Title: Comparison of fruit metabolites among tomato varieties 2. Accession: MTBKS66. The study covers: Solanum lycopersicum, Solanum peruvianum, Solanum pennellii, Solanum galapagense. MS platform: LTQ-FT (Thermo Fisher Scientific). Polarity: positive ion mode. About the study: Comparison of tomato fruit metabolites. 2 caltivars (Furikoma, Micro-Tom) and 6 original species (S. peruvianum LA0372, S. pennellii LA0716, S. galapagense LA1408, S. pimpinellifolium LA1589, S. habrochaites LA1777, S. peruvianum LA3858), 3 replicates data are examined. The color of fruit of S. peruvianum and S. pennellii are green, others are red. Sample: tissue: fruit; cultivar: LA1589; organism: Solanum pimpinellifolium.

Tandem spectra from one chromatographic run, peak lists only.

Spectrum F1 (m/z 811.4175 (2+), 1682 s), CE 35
<mz>737.102 680.388 788.543 736.462 1165.566 722.966 793.666 666.406 1164.597 1222.541 727.938 1166.586 1066.633 995.458</mz>
<rel>100 48 20 16 16 14 9 9 9 6 6 6 4 4</rel>

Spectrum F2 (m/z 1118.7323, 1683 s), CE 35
<mz>1100.678 956.228 952.575 671.306 696.419 794.464 1089.279 808.766 897.975 1074.527 998.520 857.672 897.350 868.610</mz>
<rel>100 92 66 50 50 49 47 38 35 35 34 32 30 28</rel>

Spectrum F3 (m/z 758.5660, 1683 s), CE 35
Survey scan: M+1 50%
<mz>502.382 714.355 596.286 740.611 739.918 428.859 553.694 496.429 478.319 578.251 650.439 281.158 724.058 426.492</mz>
<rel>100 96 73 73 71 38 37 35 35 33 29 28 27 26</rel>

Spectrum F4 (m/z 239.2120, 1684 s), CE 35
<mz>221.225 155.061 181.060 197.142 198.081 229.760 192.891 131.124 175.019 196.189 204.094 182.013 195.112 167.079</mz>
<rel>100 21 18 17 14 14 14 12 12 11 11 9 9 7</rel>

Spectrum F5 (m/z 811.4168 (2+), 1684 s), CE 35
<mz>737.037 680.465 736.425 788.535 1165.490 723.034 666.244 793.536 679.784 1066.469 1164.474 1222.624 737.879 728.026</mz>
<rel>100 56 35 26 22 19 14 12 12 10 9 8 7 6</rel>

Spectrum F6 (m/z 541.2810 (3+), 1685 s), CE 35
<mz>736.573 491.362 509.679 680.047 525.626 497.767 482.004 626.371 737.532 582.738 453.760 456.261 1065.539 404.997</mz>
<rel>100 15 9 5 5 3 3 2 2 2 2 1 1 1</rel>

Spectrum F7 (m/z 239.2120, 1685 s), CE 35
<mz>208.148 221.214 195.025 190.081 152.833 193.207 131.141 133.119 170.166 127.066 197.072 129.092 194.237 222.232</mz>
<rel>100 97 56 51 51 44 32 30 29 22 17 16 16 16</rel>

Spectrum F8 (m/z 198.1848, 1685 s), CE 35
<mz>83.114 95.062 107.141 81.052 100.026 111.152 128.111 180.154 79.001 135.104 96.117 84.042 91.048 59.988</mz>
<rel>100 48 47 40 39 27 23 20 18 15 6 3 2 2</rel>

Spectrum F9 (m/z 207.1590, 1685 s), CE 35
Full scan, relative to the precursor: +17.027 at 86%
<mz>151.064 133.103 145.092 89.071 189.049 191.154 101.101 165.058 179.049 107.135 161.115 190.228</mz>
<rel>100 47 36 27 8 3 3 2 2 2 2 1</rel>

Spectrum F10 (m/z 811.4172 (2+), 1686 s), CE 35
<mz>736.791 680.387 737.480 666.415 788.518 1165.568 1222.505 722.768 1164.662 793.488 728.021 1166.581 1066.482 801.965</mz>
<rel>100 68 34 18 17 15 10 9 8 8 7 7 7 6</rel>

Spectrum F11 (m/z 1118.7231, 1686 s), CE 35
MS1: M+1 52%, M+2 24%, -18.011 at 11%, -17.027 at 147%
<mz>956.419 938.515 776.450 920.386 601.139 1056.312 562.407 1038.461 1101.613</mz>
<rel>100 71 52 49 41 36 31 22 19</rel>

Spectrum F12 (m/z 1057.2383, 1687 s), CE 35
<mz>1030.842 912.524 965.928 895.611 557.547 714.175 828.622 975.228 1039.195 938.423 1038.250 1013.057 751.246 696.323</mz>
<rel>100 77 71 62 47 44 41 40 39 37 36 30 16 12</rel>

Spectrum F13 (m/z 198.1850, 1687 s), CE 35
<mz>83.116 97.077 107.128 121.152 81.087 69.088 95.104 110.964 93.126 99.999 125.166 135.074 86.083 156.200</mz>
<rel>100 94 77 70 67 63 58 49 46 36 30 20 19 19</rel>

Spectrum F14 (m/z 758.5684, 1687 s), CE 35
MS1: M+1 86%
<mz>596.221 741.657 496.134 385.128 740.298 502.490 677.093 609.058 722.295 437.062 650.549 680.255 573.062 606.296</mz>
<rel>100 29 28 20 17 17 15 14 13 12 12 11 11 11</rel>

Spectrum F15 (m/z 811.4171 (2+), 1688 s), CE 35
<mz>736.761 680.222 737.458 1165.531 788.390 680.964 722.767 666.214 789.051 1066.435 1164.576 1222.521 667.114 728.137</mz>
<rel>100 47 36 22 18 14 12 12 10 8 8 7 6 6</rel>

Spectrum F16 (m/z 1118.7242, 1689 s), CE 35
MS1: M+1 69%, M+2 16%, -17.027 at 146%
<mz>956.510 648.365 980.420 912.241 647.486 986.247 1088.093 1018.308 794.270 777.688 872.110 945.532 536.483 1012.563</mz>
<rel>100 82 61 55 48 47 40 35 32 31 30 24 22 22</rel>

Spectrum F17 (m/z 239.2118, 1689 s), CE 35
<mz>221.073 193.202 177.101 179.189 211.248 167.161 133.107 169.120 142.124 183.213 222.125 215.968 204.106 153.891</mz>
<rel>100 32 29 17 16 13 12 12 12 12 12 11 11 10</rel>

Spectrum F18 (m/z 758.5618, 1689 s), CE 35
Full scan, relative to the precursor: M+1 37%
<mz>596.267 740.375 563.970 599.369 732.881 411.048 281.255 478.584 701.549 288.255 676.782 502.875 722.322 575.986</mz>
<rel>100 51 44 35 27 22 22 21 20 19 16 14 12 12</rel>

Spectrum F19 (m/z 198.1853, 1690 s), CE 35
<mz>97.037 81.081 69.071 121.112 95.096 93.088 111.085 128.151 114.088 125.140 67.056 86.088 180.201 142.156</mz>
<rel>100 62 49 48 48 47 37 29 28 23 18 16 16 13</rel>

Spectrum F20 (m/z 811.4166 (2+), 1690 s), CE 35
<mz>736.915 680.528 788.549 1165.541 679.928 666.244 722.940 793.609 737.979 1164.494 1222.524 1066.508 1166.599 802.044</mz>
<rel>100 40 22 16 15 11 10 6 6 6 6 6 5 4</rel>

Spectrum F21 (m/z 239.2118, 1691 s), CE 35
<mz>168.156 232.198 221.174 167.022 195.135 197.775 195.910 132.954 193.243 124.986 88.063 119.115 131.138 207.114</mz>
<rel>100 66 63 45 45 41 36 34 30 26 24 24 23 21</rel>

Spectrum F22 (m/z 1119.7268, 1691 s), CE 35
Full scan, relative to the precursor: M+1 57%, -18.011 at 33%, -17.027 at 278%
<mz>957.297 795.194 921.325 902.850 819.642 939.324 798.563 1083.405 706.307 568.393 981.284 913.372 1065.644 1003.903</mz>
<rel>100 98 12 9 8 8 7 6 6 5 5 5 4 4</rel>

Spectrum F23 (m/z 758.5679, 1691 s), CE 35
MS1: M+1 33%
<mz>596.258 677.221 562.475 633.634 443.313 739.893 415.097 281.160 631.978 743.160 708.323 740.583 598.148 241.231</mz>
<rel>100 37 37 35 28 28 27 26 20 18 17 17 15 13</rel>

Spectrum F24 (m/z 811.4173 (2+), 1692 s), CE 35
<mz>736.709 680.188 737.445 788.603 680.952 1165.489 722.782 666.144 1164.437 1066.520 1222.570 793.988 793.277 1065.628</mz>
<rel>100 53 48 28 24 21 19 13 9 9 8 8 8 6</rel>

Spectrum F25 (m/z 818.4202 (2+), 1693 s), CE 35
<mz>786.621 736.492 680.081 778.212 1164.554 666.032 1221.446 744.420 800.697 722.682 1065.440 1165.514 994.412 687.757</mz>
<rel>100 54 48 38 38 18 16 15 15 14 14 14 10 10</rel>

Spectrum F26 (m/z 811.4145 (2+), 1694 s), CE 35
<mz>736.757 680.188 737.560 788.528 680.952 1165.531 722.728 666.417 793.629 1164.543 1222.510 1066.396 723.578 802.084</mz>
<rel>100 49 36 25 21 20 15 14 12 10 9 8 7 6</rel>

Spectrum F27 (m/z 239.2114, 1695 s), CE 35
<mz>198.046 221.252 211.174 152.979 203.097 131.059 150.832 218.989 196.978 90.970 179.047 211.850 202.243 177.120</mz>
<rel>100 85 77 31 27 23 22 22 20 18 14 14 14 11</rel>

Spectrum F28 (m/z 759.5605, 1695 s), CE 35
<mz>540.840 547.282 407.042 741.608 740.861 723.618 597.505 655.628 574.513 281.349 569.354 487.175 325.056 491.140</mz>
<rel>100 73 46 42 42 42 39 39 39 36 25 25 23 23</rel>

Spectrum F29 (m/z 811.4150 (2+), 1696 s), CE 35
<mz>736.976 680.408 788.473 723.026 1165.531 666.183 736.319 1164.505 1222.588 1166.467 793.391 1066.472 794.009 728.172</mz>
<rel>100 65 22 15 15 12 12 8 8 7 6 6 5 4</rel>

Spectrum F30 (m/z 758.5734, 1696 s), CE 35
<mz>596.186 740.254 478.466 583.145 323.814 265.053 280.915 726.310 712.607 622.411 428.731 646.519 542.201 295.729</mz>
<rel>100 62 56 35 32 29 27 27 24 21 20 17 15 15</rel>

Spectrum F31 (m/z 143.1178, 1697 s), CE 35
<mz>125.036 102.046 97.105 99.067 60.024 72.915 98.123 69.030 83.971</mz>
<rel>100 24 14 6 5 4 2 2 1</rel>

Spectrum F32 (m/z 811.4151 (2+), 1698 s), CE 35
<mz>736.781 680.260 737.468 788.356 1165.550 680.985 666.221 722.795 793.626 1222.519 1066.506 789.000 1164.542 728.010</mz>
<rel>100 53 30 23 21 18 15 13 11 9 8 8 7 6</rel>

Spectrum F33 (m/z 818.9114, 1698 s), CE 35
<mz>787.040 680.018 786.344 777.775 736.354 737.047 665.997 778.430 801.174 744.597 687.996 722.632 571.363 802.083</mz>
<rel>100 76 66 60 56 53 39 34 26 26 18 18 14 10</rel>

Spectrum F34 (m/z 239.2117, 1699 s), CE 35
<mz>221.261 203.098 133.058 222.242 163.186 208.105 193.213 175.059 229.951 179.083 206.242 155.131 224.228 210.975</mz>
<rel>100 83 83 68 57 54 44 35 29 23 19 18 17 14</rel>

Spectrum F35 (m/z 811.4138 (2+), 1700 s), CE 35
<mz>736.974 680.716 680.011 788.318 1165.538 722.937 666.114 793.716 1164.688 1066.513 1222.529 788.965 666.987 1166.619</mz>
<rel>100 32 16 12 11 10 8 8 6 6 6 5 5 4</rel>

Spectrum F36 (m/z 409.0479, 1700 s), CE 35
<mz>390.387 391.176 372.847 368.053 377.396 295.036 399.834 303.123 363.168 184.191 311.295 219.235 327.134 366.777</mz>
<rel>100 45 37 19 18 17 17 13 12 12 11 9 9 9</rel>

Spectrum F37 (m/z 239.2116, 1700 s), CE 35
<mz>203.100 211.058 183.218 222.215 88.930 197.235 120.846 141.065 225.971 168.053 221.041 142.110 155.068 147.032</mz>
<rel>100 83 61 57 49 47 45 30 27 26 26 25 20 18</rel>

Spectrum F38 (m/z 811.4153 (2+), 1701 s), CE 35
<mz>736.754 680.216 737.385 1165.508 666.351 788.349 681.004 722.808 1066.472 1164.406 789.041 1222.529 793.888 728.090</mz>
<rel>100 52 24 20 18 17 17 11 8 7 7 7 6 6</rel>

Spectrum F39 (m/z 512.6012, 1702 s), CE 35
<mz>376.830 495.151 493.991 433.288 476.352 397.794 383.281 379.324 299.273 436.196 455.305 380.078 438.322 183.995</mz>
<rel>100 71 49 38 27 25 25 24 20 14 13 12 11 11</rel>

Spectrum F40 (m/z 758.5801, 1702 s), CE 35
<mz>740.333 281.176 619.925 502.823 596.502 478.429 604.968 737.010 637.249 613.283 367.985 696.552 427.313 546.272</mz>
<rel>100 49 48 34 31 30 28 22 21 21 20 19 14 14</rel>

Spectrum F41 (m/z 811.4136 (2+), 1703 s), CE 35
<mz>736.841 680.410 788.568 737.632 1165.551 723.031 666.504 1222.603 1066.484 793.494 728.042 1166.522 1164.572 1221.622</mz>
<rel>100 58 29 26 17 14 9 8 8 8 7 7 7 5</rel>

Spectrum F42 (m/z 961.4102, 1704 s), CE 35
<mz>799.416 943.131 781.403 763.053 692.248 798.790 560.119 674.594 915.464 569.381 847.133 925.576 780.782 737.388</mz>
<rel>100 40 26 16 16 15 15 15 14 12 11 11 9 9</rel>

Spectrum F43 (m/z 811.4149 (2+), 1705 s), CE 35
<mz>736.757 680.245 737.452 1165.489 666.207 788.283 722.756 680.994 788.996 793.943 1222.612 1164.464 1066.456 728.052</mz>
<rel>100 53 30 18 16 16 16 14 11 9 8 8 8 7</rel>

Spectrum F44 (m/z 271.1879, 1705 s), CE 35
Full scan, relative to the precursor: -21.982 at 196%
<mz>253.244 243.223 255.197 147.133 254.189 225.142 228.994 95.126 207.059 157.094 145.180 205.067 228.050 223.053</mz>
<rel>100 48 28 24 19 16 16 16 15 13 9 8 8 8</rel>

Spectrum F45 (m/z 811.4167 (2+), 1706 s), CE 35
<mz>736.780 680.408 737.488 1165.552 788.326 666.304 793.591 722.905 1222.513 1164.553 723.552 788.954 1066.518 1166.515</mz>
<rel>100 63 39 22 18 15 14 13 11 9 7 7 6 5</rel>

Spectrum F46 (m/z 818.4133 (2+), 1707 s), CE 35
<mz>786.582 736.524 1164.527 679.724 777.768 680.410 666.022 994.452 1221.531 800.974 1165.565 722.715 1065.555 744.291</mz>
<rel>100 76 45 36 34 20 16 15 15 14 14 14 13 11</rel>

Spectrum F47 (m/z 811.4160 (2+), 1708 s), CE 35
<mz>736.984 680.391 1165.533 736.327 666.169 788.302 723.064 793.625 1164.509 788.979 1222.462 1066.505 666.923 1221.503</mz>
<rel>100 55 19 17 12 12 11 11 10 8 8 8 6 5</rel>

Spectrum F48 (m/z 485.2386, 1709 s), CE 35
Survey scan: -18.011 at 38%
<mz>467.059 219.151 468.363 449.361 344.906 443.863 201.159 423.252 249.006 448.497 425.283 290.260 231.189 372.109</mz>
<rel>100 62 34 28 26 24 22 21 20 19 17 13 12 12</rel>

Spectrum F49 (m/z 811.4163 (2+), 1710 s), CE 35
<mz>736.770 680.253 737.485 788.539 1165.543 680.936 666.231 722.738 728.127 1164.644 1222.622 793.722 1066.502 1166.440</mz>
<rel>100 55 34 22 18 17 16 12 9 9 9 8 7 6</rel>

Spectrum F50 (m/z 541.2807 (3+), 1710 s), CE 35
<mz>736.478 491.373 509.704 525.596 680.058 497.655 737.435 582.594 456.279 626.260 498.303 481.732 453.897</mz>
<rel>100 12 8 5 4 3 2 2 1 1 1 1 1</rel>

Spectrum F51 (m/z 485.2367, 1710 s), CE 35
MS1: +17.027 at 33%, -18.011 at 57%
<mz>467.086 237.144 416.000 470.143 420.141 219.159 231.176 441.277 395.307 455.410 406.703 462.447 442.751 184.108</mz>
<rel>100 75 50 50 48 37 36 36 34 31 29 26 24 22</rel>

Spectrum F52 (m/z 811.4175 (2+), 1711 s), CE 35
<mz>736.938 680.672 680.003 1165.510 788.502 723.080 666.281 794.061 1164.527 1222.426 728.081 1066.471 737.895 1166.507</mz>
<rel>100 41 20 18 17 10 9 7 6 6 6 5 5 5</rel>

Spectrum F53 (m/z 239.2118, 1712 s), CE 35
<mz>221.276 211.169 204.027 202.985 133.143 182.912 212.225 194.938 197.088 223.082 197.927 140.062 152.952 163.079</mz>
<rel>100 58 55 47 37 31 29 24 19 17 16 14 14 13</rel>

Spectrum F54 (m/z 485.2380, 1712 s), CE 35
<mz>466.800 467.888 452.219 237.141 219.110 441.387 449.328 414.198 443.978 357.358 411.711 393.033 322.804 284.138</mz>
<rel>100 68 54 52 49 41 38 33 32 30 29 27 27 24</rel>

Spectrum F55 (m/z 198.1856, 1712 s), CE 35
<mz>97.119 121.144 69.002 107.116 93.118 100.124 79.089 125.111 180.221 163.198 109.035 86.083 71.014 181.101</mz>
<rel>100 64 62 57 57 44 27 24 23 21 20 19 16 12</rel>

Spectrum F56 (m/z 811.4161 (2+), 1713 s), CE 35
<mz>736.779 680.257 737.478 1165.534 666.183 788.392 681.015 793.543 722.824 1222.547 1066.391 1166.499 1164.443 789.086</mz>
<rel>100 54 34 20 15 14 13 12 12 8 7 7 7 6</rel>

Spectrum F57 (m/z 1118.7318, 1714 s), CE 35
<mz>1064.605 950.319 675.442 397.146 956.450 961.941 794.687 937.557 485.585 529.793 986.512 775.491 953.593</mz>
<rel>100 65 55 55 54 53 48 41 34 31 22 22 18</rel>

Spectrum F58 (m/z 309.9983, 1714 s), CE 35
<mz>282.079 246.022 267.947 244.048 204.074 202.100 247.127 177.011 209.038 211.144 208.033 239.962 175.061 245.032</mz>
<rel>100 60 44 30 17 9 6 6 6 4 4 4 4 4</rel>

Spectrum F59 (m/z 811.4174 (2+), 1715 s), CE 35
<mz>736.756 680.182 737.487 788.489 680.929 1165.477 666.460 793.700 1066.457 722.757 1164.485 1222.718 1166.464 727.919</mz>
<rel>100 53 44 25 20 19 14 10 10 9 9 9 7 6</rel>

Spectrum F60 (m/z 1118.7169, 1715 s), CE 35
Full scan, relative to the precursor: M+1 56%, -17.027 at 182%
<mz>1100.276 945.535 874.179 467.925 1028.400 655.663 997.073 485.338 956.244 404.248</mz>
<rel>100 92 90 83 41 40 33 24 23 22</rel>

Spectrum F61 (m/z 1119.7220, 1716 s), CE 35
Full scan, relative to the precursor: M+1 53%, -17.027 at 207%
<mz>795.253 777.222 809.631 957.432 1059.522 913.424 365.149 676.319 903.470 721.207 1101.340 894.115 817.187</mz>
<rel>100 85 79 69 44 32 24 20 19 17 14 13 10</rel>

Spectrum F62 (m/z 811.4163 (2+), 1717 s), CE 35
<mz>736.756 680.209 788.467 737.483 680.944 1165.533 722.848 666.119 1164.579 1222.509 723.643 728.339 1166.562 793.604</mz>
<rel>100 46 30 29 24 20 14 11 9 9 8 6 6 6</rel>

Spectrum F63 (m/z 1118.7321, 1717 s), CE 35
<mz>956.262 1002.442 416.331 454.994 943.294 912.384 820.970 1046.509 595.194 794.390 664.247 892.429</mz>
<rel>100 80 74 71 67 62 47 42 38 24 24 15</rel>

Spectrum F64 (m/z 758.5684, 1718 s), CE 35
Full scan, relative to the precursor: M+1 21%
<mz>740.398 596.339 587.869 744.020 494.881 341.238 603.788 693.900 577.048 671.913 501.997 281.347 390.402 276.743</mz>
<rel>100 90 86 58 56 55 42 38 36 31 31 31 23 22</rel>

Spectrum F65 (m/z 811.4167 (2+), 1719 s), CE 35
<mz>736.921 680.389 1165.542 788.346 666.475 723.115 793.631 1066.501 789.107 1164.545 1222.605 1166.619 1065.358 737.970</mz>
<rel>100 45 14 13 10 9 6 6 6 6 6 5 4 4</rel>

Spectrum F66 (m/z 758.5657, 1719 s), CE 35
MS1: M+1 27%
<mz>596.348 740.318 722.449 693.896 307.237 587.877 635.998 496.460 478.573 696.312 714.184 682.216 326.847 502.347</mz>
<rel>100 30 25 24 23 23 19 18 13 13 13 12 12 11</rel>

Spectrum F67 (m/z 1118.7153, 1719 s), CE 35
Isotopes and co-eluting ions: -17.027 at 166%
<mz>838.963 956.442 874.016 1075.584 1100.419 1074.502 810.312 791.831 479.301 586.674 682.126</mz>
<rel>100 91 74 62 48 40 20 13 12 11 11</rel>

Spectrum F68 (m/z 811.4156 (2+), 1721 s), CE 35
<mz>736.776 680.198 737.494 788.504 1165.513 681.027 666.290 1164.530 722.872 1066.453 1222.583 793.332 794.067 1166.576</mz>
<rel>100 44 33 23 20 17 12 9 9 8 8 7 5 5</rel>

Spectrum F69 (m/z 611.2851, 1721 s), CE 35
<mz>450.239 399.270 398.301 449.200 579.231 397.214 448.164 438.266 195.045 369.213 367.278 196.144 236.194 437.115</mz>
<rel>100 90 71 67 48 34 17 12 11 10 10 9 8 8</rel>

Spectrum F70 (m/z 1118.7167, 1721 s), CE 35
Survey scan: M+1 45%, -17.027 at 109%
<mz>1100.362 593.134 988.292 665.510 608.907 485.358 595.366 786.370 1082.427 1073.825</mz>
<rel>100 57 53 52 32 26 25 19 13 11</rel>

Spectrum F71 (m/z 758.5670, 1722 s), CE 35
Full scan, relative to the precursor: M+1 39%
<mz>740.304 502.448 596.570 709.091 554.495 534.442 713.370 281.208 669.171 668.378 288.885 473.984 478.262 362.306</mz>
<rel>100 69 53 47 47 40 36 31 28 24 24 22 21 19</rel>

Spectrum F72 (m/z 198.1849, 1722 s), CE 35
<mz>97.061 107.125 69.035 81.058 93.083 111.083 100.058 128.155 125.169 163.206 135.148 79.085 109.130 181.184</mz>
<rel>100 54 53 48 46 40 38 35 20 18 18 17 15 11</rel>

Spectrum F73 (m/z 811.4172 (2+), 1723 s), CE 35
<mz>736.798 680.222 737.464 788.292 680.950 1165.504 666.243 722.825 789.027 1164.446 793.944 728.190 1066.466 1222.553</mz>
<rel>100 44 33 21 19 17 13 12 8 8 8 8 8 7</rel>

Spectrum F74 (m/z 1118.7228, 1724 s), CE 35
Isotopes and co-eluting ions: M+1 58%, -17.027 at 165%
<mz>433.919 792.564 1074.175 750.653 716.420 971.231 1005.254 486.347 509.373 1046.872 807.376 1100.347</mz>
<rel>100 96 77 72 71 64 36 31 30 28 23 14</rel>

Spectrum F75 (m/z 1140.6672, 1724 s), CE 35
<mz>1082.599 1122.571 1081.832 1083.606 1011.519 1112.591 1054.650 915.289 1123.624 1078.737</mz>
<rel>100 37 11 6 5 3 3 2 1 1</rel>

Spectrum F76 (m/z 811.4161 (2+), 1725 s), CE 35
<mz>736.769 680.262 737.568 788.480 1165.555 681.008 666.297 723.038 1222.488 1066.507 1164.489 793.932 1166.520 1065.517</mz>
<rel>100 48 33 24 20 17 15 13 9 9 8 6 6 5</rel>

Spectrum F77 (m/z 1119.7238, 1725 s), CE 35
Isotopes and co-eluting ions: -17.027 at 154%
<mz>957.270 1091.717 913.082 733.030 794.780 777.499 789.317 666.451 1055.831 939.292 971.048 985.562 795.403 1019.077</mz>
<rel>100 59 29 28 25 25 22 20 19 19 19 18 18 16</rel>

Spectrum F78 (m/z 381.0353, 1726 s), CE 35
<mz>312.960 311.948</mz>
<rel>100 32</rel>

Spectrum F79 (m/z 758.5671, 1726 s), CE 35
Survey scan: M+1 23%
<mz>740.333 502.452 596.257 512.079 714.005 552.596 578.562 480.203 264.942 289.246 680.766 658.509 281.104 496.747</mz>
<rel>100 63 58 39 20 20 20 20 19 19 16 15 14 14</rel>

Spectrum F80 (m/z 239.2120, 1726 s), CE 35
<mz>221.018 211.080 202.966 133.020 207.114 231.244 210.136 109.093 124.164 177.110 183.231 112.975 208.158 106.087</mz>
<rel>100 47 41 39 31 28 28 22 19 16 16 15 12 10</rel>

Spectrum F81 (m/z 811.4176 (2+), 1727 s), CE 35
<mz>736.949 680.227 680.983 788.453 1165.611 666.440 1164.742 1066.483 722.757 1222.566 737.843 1065.427 728.025 794.076</mz>
<rel>100 41 15 15 13 11 9 7 7 7 6 5 4 4</rel>

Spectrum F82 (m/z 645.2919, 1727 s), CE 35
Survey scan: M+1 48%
<mz>613.177 522.111 490.218 595.230 448.077 492.353 460.163 299.219 399.169 477.185</mz>
<rel>100 7 5 4 3 2 2 1 1 1</rel>

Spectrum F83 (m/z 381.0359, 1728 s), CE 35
<mz>312.959 311.954</mz>
<rel>100 30</rel>

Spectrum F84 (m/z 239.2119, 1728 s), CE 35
<mz>195.189 221.227 197.244 203.165 193.173 167.099 197.934 209.996 179.108 183.229 168.204 202.011 147.156 145.175</mz>
<rel>100 79 48 41 28 28 27 27 25 23 19 18 16 14</rel>

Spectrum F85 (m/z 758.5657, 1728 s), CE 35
<mz>740.543 596.206 478.477 496.323 502.451 597.606 635.311 575.365 659.655 639.625 722.185 729.372 305.871 612.914</mz>
<rel>100 95 74 67 54 45 44 36 34 31 30 29 26 22</rel>

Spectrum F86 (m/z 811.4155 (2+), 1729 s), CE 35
<mz>736.976 680.413 1165.533 788.469 666.516 723.133 1222.646 793.639 1066.507 1164.523 1166.484 738.028 1223.598 994.511</mz>
<rel>100 53 17 16 11 10 8 7 7 6 5 4 3 3</rel>

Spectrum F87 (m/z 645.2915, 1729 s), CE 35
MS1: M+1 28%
<mz>613.149 522.142 490.166 595.357 448.166 460.284 492.190 477.109 476.230 299.245 480.213</mz>
<rel>100 8 5 4 3 2 2 2 1 1 1</rel>

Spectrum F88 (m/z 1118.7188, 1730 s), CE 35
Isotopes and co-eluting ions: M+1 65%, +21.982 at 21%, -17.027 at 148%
<mz>1021.506 956.292 664.266 669.377 472.511</mz>
<rel>100 54 37 20 13</rel>

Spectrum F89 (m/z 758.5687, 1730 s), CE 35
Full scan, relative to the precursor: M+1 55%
<mz>596.085 741.364 714.159 708.371 496.144 740.495 652.824 433.245 676.668 578.383 728.236 736.427 594.139 684.133</mz>
<rel>100 91 77 58 52 43 41 36 35 34 32 29 27 26</rel>

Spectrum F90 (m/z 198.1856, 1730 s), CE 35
<mz>107.143 69.098 95.102 81.071 93.065 128.146 114.139 125.128 180.101 79.047 72.075 156.146 135.165 163.066</mz>
<rel>100 83 82 70 66 46 41 38 34 33 28 25 24 23</rel>

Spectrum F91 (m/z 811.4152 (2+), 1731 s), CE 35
<mz>736.777 680.217 737.385 1165.522 788.360 666.135 722.749 680.890 793.629 1222.509 789.038 1164.467 723.506 1066.446</mz>
<rel>100 48 24 16 12 12 11 10 8 8 8 7 7 6</rel>
